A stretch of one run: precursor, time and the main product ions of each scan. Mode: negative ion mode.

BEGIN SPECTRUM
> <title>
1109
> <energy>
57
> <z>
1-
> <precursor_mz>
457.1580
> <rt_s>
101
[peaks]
60.9497:90
120.0548:82
169.0976:396
213.0879:1000
END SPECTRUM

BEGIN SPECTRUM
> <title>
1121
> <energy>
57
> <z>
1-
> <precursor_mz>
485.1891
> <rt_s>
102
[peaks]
141.1028:108
197.1290:255
241.1191:1000
266.7917:82
348.4060:91
END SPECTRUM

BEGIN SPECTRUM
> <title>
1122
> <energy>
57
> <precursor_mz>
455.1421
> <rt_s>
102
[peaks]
167.0815:272
211.0723:1000
216.2253:68
355.7499:81
END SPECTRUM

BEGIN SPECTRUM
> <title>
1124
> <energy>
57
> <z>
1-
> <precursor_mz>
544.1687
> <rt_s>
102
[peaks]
78.2921:535
91.4061:519
123.3544:504
125.2080:582
125.5777:490
141.7644:503
155.1487:520
166.7402:562
261.1342:521
300.0993:1000
END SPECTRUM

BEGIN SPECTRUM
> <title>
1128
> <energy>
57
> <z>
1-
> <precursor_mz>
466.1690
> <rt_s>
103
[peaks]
75.0580:92
80.9509:89
93.0377:98
155.0821:174
168.8499:104
193.1245:108
199.0721:1000
END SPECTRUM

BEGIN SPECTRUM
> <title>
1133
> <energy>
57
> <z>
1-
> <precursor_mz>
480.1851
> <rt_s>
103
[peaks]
61.9902:97
114.9507:95
169.0976:286
213.0871:1000
END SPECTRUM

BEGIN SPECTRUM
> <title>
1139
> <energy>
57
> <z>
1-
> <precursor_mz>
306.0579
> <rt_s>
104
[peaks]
59.8332:68
61.9874:1000
66.3491:64
100.5105:72
114.6415:81
120.4007:75
132.2556:73
147.8427:82
END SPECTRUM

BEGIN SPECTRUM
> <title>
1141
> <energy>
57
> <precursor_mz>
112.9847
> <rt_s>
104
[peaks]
68.9948:1000
112.9847:51
END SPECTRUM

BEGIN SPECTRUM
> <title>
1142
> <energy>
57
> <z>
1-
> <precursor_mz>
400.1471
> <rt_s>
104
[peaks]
112.9809:190
133.0498:1000
133.0940:171
200.2309:149
312.7445:201
348.2516:165
END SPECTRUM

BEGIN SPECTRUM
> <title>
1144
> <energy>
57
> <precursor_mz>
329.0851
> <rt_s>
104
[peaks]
61.9874:1000
84.9501:97
114.0493:65
137.1446:74
192.9373:61
223.9863:65
END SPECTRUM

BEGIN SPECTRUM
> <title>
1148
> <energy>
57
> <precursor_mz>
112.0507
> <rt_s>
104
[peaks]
52.6932:34
67.2719:35
70.8752:34
76.3160:33
112.0508:1000
END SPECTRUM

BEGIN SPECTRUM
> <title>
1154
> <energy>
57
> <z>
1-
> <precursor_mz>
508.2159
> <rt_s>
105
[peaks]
138.8193:319
149.8398:439
241.1179:1000
373.9057:355
486.4520:403
END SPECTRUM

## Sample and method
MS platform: Thermo Q Exactive HF hybrid Orbitrap
Material: bacterial growth medium
Run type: medium control
Medium: Brain Heart Infusion
Dose: 20 µM
Sample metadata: chromatography: HILIC; ACQUITY UPLC BEH Amide (150 x 2.1mm,1.7um); sample source: bacterial growth media
Project: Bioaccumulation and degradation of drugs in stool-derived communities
